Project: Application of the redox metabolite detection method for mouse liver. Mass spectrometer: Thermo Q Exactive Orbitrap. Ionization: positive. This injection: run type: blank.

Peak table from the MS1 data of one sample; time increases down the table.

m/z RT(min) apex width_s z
217.107 9.34 2.6e4 41 -
400.254 9.34 2.4e4 86 -
116.071 9.34 2.0e4 20 -
87.044 9.34 1.9e4 14 -
628.550 9.34 1.8e4 26 -
537.355 9.34 1.7e4 17 -
580.322 9.34 1.7e4 20 -
189.149 9.37 2.3e4 121 -
306.300 9.37 2.2e4 44 -
170.118 9.37 2.2e4 53 -
336.105 9.37 2.1e4 83 -
195.088 9.37 1.9e4 51 -
175.132 9.37 1.6e4 24 -
338.341 9.39 1.9e4 47 -
187.945 9.39 1.8e4 21 -
195.138 9.39 1.6e4 15 -
358.201 9.39 1.6e4 12 -
214.253 9.42 2.0e4 32 -
182.165 9.42 1.7e4 11 -
212.149 9.42 1.4e4 11 -
158.165 9.42 1.4e4 15 -
159.100 9.44 2.3e4 38 -
436.304 9.44 2.3e4 32 -
546.463 9.44 2.3e4 32 -
165.091 9.44 1.9e4 36 -
424.864 9.44 1.9e4 14 -
163.112 9.44 1.9e4 14 -
270.279 9.44 1.7e4 20 -
111.117 9.44 1.7e4 15 -
211.180 9.44 1.6e4 26 -
142.134 9.44 1.6e4 15 -
452.394 9.47 2.3e4 41 -
127.112 9.47 2.0e4 38 -
155.047 9.49 2.3e4 44 -
157.086 9.49 2.1e4 81 -
159.138 9.49 2.1e4 20 -
193.159 9.49 1.8e4 17 -
133.101 9.49 1.7e4 23 -
202.917 9.49 1.4e4 9 -
152.071 9.49 1.4e4 6 -
100.024 9.52 2.5e4 104 -
314.146 9.54 2.4e4 61 -
170.129 9.54 2.3e4 45 -
425.214 9.54 2.1e4 15 -
112.112 9.54 2.0e4 11 -
533.387 9.54 1.9e4 11 -
522.384 9.54 1.8e4 15 -
509.323 9.54 1.7e4 35 -
155.154 9.57 2.2e4 29 -
413.266 9.59 2.5e4 32 -
116.016 9.59 2.0e4 23 -
125.107 9.59 1.9e4 29 -
213.185 9.59 1.5e4 14 -
169.170 9.62 1.9e4 29 -
212.165 9.62 1.6e4 17 -
202.069 9.64 2.0e4 59 -
166.046 9.64 2.0e4 15 -
221.138 9.64 1.9e4 20 -
343.895 9.67 2.2e4 32 -
164.107 9.67 2.0e4 27 -
477.397 9.67 1.8e4 21 -
210.197 9.70 2.5e4 57 -
665.465 9.70 2.3e4 11 -
129.957 9.70 2.2e4 38 -
122.096 9.70 2.1e4 100 -
832.239 9.70 1.9e4 21 -
220.199 9.70 1.6e4 20 -
489.361 9.70 1.4e4 15 -
129.091 9.70 1.4e4 29 -
355.116 9.70 1.3e4 12 -
212.100 9.70 1.2e4 9 -
164.128 9.72 2.2e4 11 -
156.077 9.72 2.0e4 83 -
74.113 9.72 1.4e4 15 -
332.005 9.75 2.6e4 91 -
549.413 9.75 2.2e4 34 -
237.001 9.75 1.7e4 17 -
338.341 9.75 1.6e4 6 -
300.201 9.75 1.6e4 15 -
580.322 9.75 1.6e4 21 -
317.149 9.75 1.5e4 20 -
155.982 9.75 1.5e4 32 -
364.342 9.75 1.4e4 18 -
151.075 9.75 1.2e4 12 -
236.059 9.77 1.9e4 21 -
215.164 9.77 1.8e4 41 -
275.258 9.77 1.8e4 18 -
202.144 9.77 1.7e4 14 -
184.073 9.77 1.7e4 8 -
432.238 9.80 1.9e4 27 -
457.158 9.80 1.6e4 12 -
193.159 9.80 1.5e4 9 -
206.089 9.80 1.5e4 12 -
358.880 9.80 1.4e4 20 -
251.070 9.82 2.0e4 31 -
170.925 9.82 2.0e4 48 -
293.174 9.82 1.9e4 32 -
111.117 9.82 1.6e4 14 -
405.300 9.85 2.3e4 17 -
239.128 9.85 2.3e4 51 -
289.273 9.85 1.7e4 12 -
284.867 9.85 1.7e4 25 -
213.185 9.85 1.6e4 12 -
171.959 9.87 2.3e4 79 -
396.916 9.87 1.7e4 18 -
182.009 9.90 2.5e4 24 -
159.138 9.90 2.2e4 9 -
112.112 9.90 2.1e4 18 -
182.024 9.90 2.0e4 58 -
686.200 9.90 1.9e4 26 -
159.065 9.90 1.8e4 22 -
143.082 9.90 1.7e4 9 -
164.136 9.92 2.0e4 25 -
195.138 9.92 1.8e4 20 -
227.200 9.92 1.7e4 19 -
326.146 9.92 1.6e4 27 -
628.550 9.92 1.5e4 23 -
79.021 9.95 2.3e4 30 -
165.068 9.95 2.2e4 48 -
222.112 9.95 2.0e4 19 -
194.175 9.95 1.9e4 23 -
364.136 9.95 1.8e4 8 -
297.960 9.95 1.7e4 34 -
156.102 9.95 1.7e4 11 -
351.937 9.95 1.6e4 23 -
154.948 9.95 1.5e4 15 -
476.198 9.95 1.5e4 11 -
170.093 9.95 1.5e4 20 -
224.083 9.95 1.3e4 10 -
164.930 9.95 1.2e4 10 -
118.065 9.97 2.3e4 53 -
137.096 9.97 1.9e4 19 -
300.904 9.97 1.7e4 35 -
535.265 10.00 1.9e4 40 -
708.487 10.03 2.0e4 24 -
136.076 10.07 2.0e4 44 -
296.926 10.11 2.3e4 48 -
446.846 10.11 1.8e4 9 -
172.141 10.14 2.0e4 15 -
198.112 10.18 2.1e4 13 -
122.096 10.18 1.5e4 9 -
284.867 10.22 2.5e4 11 -
400.305 10.22 2.0e4 11 -
234.149 10.22 1.7e4 11 -
235.154 10.22 1.7e4 9 -
180.159 10.25 2.4e4 61 -
130.050 10.25 2.3e4 9 -
220.133 10.25 1.7e4 9 -
157.170 10.25 1.7e4 9 -
186.149 10.29 2.5e4 42 -
153.127 10.29 2.3e4 9 -
340.267 10.29 2.2e4 15 -
457.158 10.29 1.9e4 13 -
364.136 10.29 1.8e4 9 -
178.903 10.29 1.6e4 13 -
172.097 10.33 2.0e4 18 -
302.868 10.33 1.7e4 9 -
336.310 10.36 2.1e4 24 -
203.223 10.36 1.7e4 13 -
169.086 10.36 1.6e4 9 -
116.017 10.40 1.9e4 11 -
422.868 10.40 1.8e4 13 -
118.065 10.40 1.7e4 20 -
174.131 10.40 1.2e4 9 -
290.884 10.43 2.1e4 37 -
296.926 10.47 2.2e4 11 -
448.349 10.47 2.1e4 33 -
686.199 10.47 2.0e4 11 -
170.118 10.47 1.9e4 15 -
708.486 10.47 1.8e4 11 -
244.190 10.47 1.6e4 13 -
472.339 10.51 2.4e4 11 -
464.143 10.51 2.3e4 31 -
181.122 10.51 2.2e4 9 -
210.197 10.51 1.7e4 15 -
187.133 10.51 1.6e4 18 -
182.009 10.51 1.4e4 9 -
343.895 10.54 2.4e4 33 -
570.456 10.54 2.3e4 18 -
131.086 10.54 2.1e4 37 -
157.170 10.54 1.9e4 9 -
332.005 10.54 1.7e4 22 -
366.874 10.58 2.4e4 20 -
159.157 10.58 2.4e4 9 -
129.957 10.58 1.9e4 11 -
159.138 10.58 1.9e4 35 -
400.887 10.62 2.6e4 20 -
122.060 10.62 2.4e4 99 -
291.253 10.62 2.2e4 9 -
160.181 10.62 1.6e4 22 -
195.088 10.62 1.5e4 11 -
251.070 10.65 2.6e4 24 -
118.069 10.65 2.6e4 13 -
100.024 10.65 2.6e4 68 -
252.159 10.65 2.5e4 48 -
217.107 10.65 2.4e4 44 -
178.131 10.65 2.4e4 52 -
340.267 10.65 2.2e4 11 -
358.980 10.65 2.2e4 20 -
72.081 10.65 2.1e4 24 -
165.068 10.65 1.9e4 18 -
535.265 10.65 1.8e4 9 -
140.107 10.65 1.6e4 9 -
180.102 10.65 1.5e4 9 -
211.952 10.69 2.4e4 37 -
188.942 10.69 2.4e4 26 -
172.097 10.69 2.3e4 13 -
109.101 10.69 2.1e4 28 -
284.867 10.69 2.0e4 11 -
158.118 10.69 2.0e4 9 -
250.051 10.69 1.9e4 9 -
340.393 10.69 1.9e4 26 -
126.091 10.69 1.8e4 11 -
220.133 10.69 1.7e4 11 -
338.341 10.69 1.5e4 13 -
256.175 10.69 1.4e4 9 -
208.938 10.73 2.4e4 11 -
187.133 10.73 2.3e4 9 -
125.096 10.73 2.3e4 42 -
200.201 10.73 2.2e4 15 -
215.164 10.73 1.8e4 15 -
157.134 10.76 2.6e4 44 -
212.986 10.76 2.5e4 96 -
708.486 10.76 2.2e4 11 -
512.415 10.76 2.2e4 50 -
128.071 10.76 2.1e4 48 -
351.937 10.76 1.9e4 15 -
178.903 10.76 1.9e4 24 -
400.305 10.76 1.7e4 18 -
222.112 10.76 1.6e4 11 -
362.211 10.80 2.4e4 37 -
178.123 10.80 2.3e4 24 -
183.102 10.80 2.2e4 28 -
300.904 10.80 2.1e4 35 -
422.868 10.80 2.1e4 18 -
570.456 10.80 2.0e4 13 -
321.913 10.80 1.9e4 9 -
127.112 10.80 1.7e4 46 -
123.080 10.80 1.7e4 13 -
166.098 10.84 2.4e4 22 -
297.960 10.84 2.2e4 20 -
159.065 10.84 2.1e4 11 -
142.086 10.84 2.0e4 22 -
221.138 10.84 1.9e4 11 -
164.136 10.84 1.9e4 70 -
155.982 10.84 1.9e4 9 -
122.096 10.84 1.8e4 13 -
237.169 10.84 1.7e4 13 -
305.268 10.87 2.7e4 22 -
251.047 10.87 2.6e4 28 -
244.190 10.87 2.3e4 18 -
74.060 10.87 2.0e4 9 -
169.086 10.87 2.0e4 26 -
181.122 10.87 1.8e4 18 -
164.921 10.87 1.5e4 11 -
417.039 10.91 2.6e4 20 -
144.066 10.91 2.4e4 22 -
72.081 10.91 2.2e4 24 -
185.154 10.91 2.1e4 18 -
375.937 10.91 1.9e4 13 -
157.170 10.91 1.6e4 9 -
457.158 10.91 1.6e4 13 -
686.200 10.91 1.5e4 11 -
261.121 10.95 2.6e4 64 -
425.287 10.95 2.3e4 64 -
178.131 10.95 2.1e4 15 -
166.107 10.95 2.1e4 18 -
79.021 10.95 1.8e4 13 -
118.065 10.95 1.5e4 9 -
170.129 10.98 2.3e4 26 -
278.903 10.98 2.1e4 48 -
203.223 11.02 2.6e4 24 -
186.149 11.02 2.6e4 92 -
380.874 11.02 2.4e4 11 -
343.895 11.02 2.2e4 31 -
200.201 11.02 2.2e4 18 -
280.162 11.02 2.1e4 11 -
400.887 11.02 2.0e4 9 -
126.091 11.02 2.0e4 22 -
302.868 11.02 1.9e4 26 -
332.999 11.06 2.6e4 77 -
380.337 11.06 2.4e4 24 -
116.107 11.06 2.3e4 9 -
156.991 11.06 2.3e4 24 -
154.086 11.06 2.3e4 26 -
366.874 11.06 2.2e4 24 -
340.267 11.06 2.2e4 22 -
400.254 11.06 2.0e4 22 -
404.235 11.06 1.8e4 18 -
342.861 11.06 1.8e4 13 -
223.096 11.06 1.8e4 9 -
195.088 11.06 1.7e4 11 -
297.058 11.06 1.7e4 11 -
251.070 11.06 1.6e4 13 -
183.138 11.06 1.4e4 9 -
405.300 11.09 2.3e4 9 -
211.169 11.09 2.2e4 31 -
130.050 11.09 1.5e4 11 -
155.047 11.09 1.5e4 9 -
213.185 11.13 2.3e4 9 -
116.002 11.13 2.2e4 24 -
539.163 11.13 2.1e4 15 -
238.180 11.13 2.1e4 15 -
277.179 11.13 1.9e4 31 -
157.122 11.13 1.8e4 9 -
220.177 11.16 2.5e4 48 -
226.097 11.16 2.3e4 15 -
131.086 11.16 2.1e4 11 -
184.920 11.16 1.8e4 13 -
382.877 11.16 1.5e4 9 -
230.140 11.20 2.5e4 39 -
142.086 11.20 2.4e4 26 -
372.065 11.20 2.1e4 28 -
178.903 11.20 1.9e4 9 -
138.055 11.20 1.9e4 9 -
185.154 11.20 1.8e4 9 -
169.086 11.24 2.0e4 11 -
142.948 11.24 1.9e4 24 -
189.149 11.24 1.9e4 35 -
187.945 11.24 1.9e4 20 -
686.200 11.24 1.7e4 11 -
237.169 11.24 1.7e4 9 -
300.885 11.24 1.4e4 11 -
612.181 11.27 2.5e4 37 -
118.069 11.27 2.4e4 72 -
166.107 11.27 2.2e4 44 -
413.266 11.27 2.0e4 24 -
289.273 11.27 2.0e4 33 -
364.136 11.27 2.0e4 11 -
198.113 11.27 1.8e4 15 -
223.096 11.27 1.6e4 11 -
327.253 11.31 2.6e4 26 -
252.159 11.31 2.1e4 9 -
351.937 11.31 1.6e4 24 -
183.102 11.35 2.4e4 26 -
274.944 11.35 2.3e4 11 -
234.149 11.35 2.2e4 9 -
188.942 11.35 1.9e4 11 -
488.300 11.38 2.4e4 53 -
251.047 11.38 2.3e4 28 -
400.887 11.38 1.9e4 13 -
445.119 11.38 1.9e4 9 -
96.044 11.38 1.5e4 9 -
184.181 11.42 2.5e4 31 -
464.144 11.42 2.3e4 18 -
284.867 11.42 2.3e4 11 -
297.058 11.42 2.1e4 18 -
449.366 11.42 2.1e4 22 -
140.107 11.42 2.1e4 15 -
375.937 11.42 2.0e4 22 -
414.849 11.42 1.9e4 24 -
472.339 11.42 1.8e4 15 -
116.107 11.42 1.7e4 11 -
380.874 11.42 1.6e4 9 -
178.131 11.46 2.6e4 9 -
211.169 11.46 2.5e4 9 -
154.948 11.46 2.1e4 11 -
123.080 11.46 2.0e4 11 -
685.201 11.46 2.0e4 13 -
170.118 11.46 1.9e4 20 -
549.413 11.46 1.6e4 9 -
305.268 11.49 2.3e4 24 -
405.299 11.49 2.3e4 18 -
417.039 11.53 2.6e4 18 -
117.102 11.53 2.5e4 31 -
166.098 11.53 2.4e4 22 -
178.123 11.53 2.1e4 15 -
239.128 11.53 2.1e4 20 -
138.055 11.53 2.0e4 22 -
308.279 11.53 2.0e4 18 -
759.221 11.53 2.0e4 11 -
577.413 11.53 2.0e4 11 -
400.253 11.53 1.9e4 11 -
203.223 11.53 1.9e4 13 -
556.441 11.53 1.8e4 15 -
708.486 11.53 1.7e4 9 -
614.482 11.53 1.7e4 22 -
157.170 11.53 1.6e4 11 -
465.376 11.57 2.7e4 11 -
169.086 11.57 2.5e4 24 -
332.005 11.57 2.5e4 70 -
211.952 11.57 2.4e4 37 -
358.980 11.57 2.2e4 24 -
153.127 11.57 2.1e4 11 -
197.154 11.57 2.1e4 13 -
326.146 11.57 1.8e4 20 -
116.071 11.57 1.6e4 9 -
449.366 11.60 2.5e4 26 -
278.269 11.60 2.1e4 57 -
300.904 11.60 2.1e4 22 -
208.939 11.60 1.8e4 11 -
318.900 11.64 1.9e4 15 -
158.118 11.64 1.8e4 15 -
131.086 11.64 1.7e4 20 -
157.086 11.64 1.4e4 11 -
164.128 11.68 1.8e4 9 -
187.133 11.68 1.8e4 9 -
612.181 11.71 2.7e4 13 -
344.892 11.71 2.5e4 13 -
338.341 11.71 1.9e4 9 -
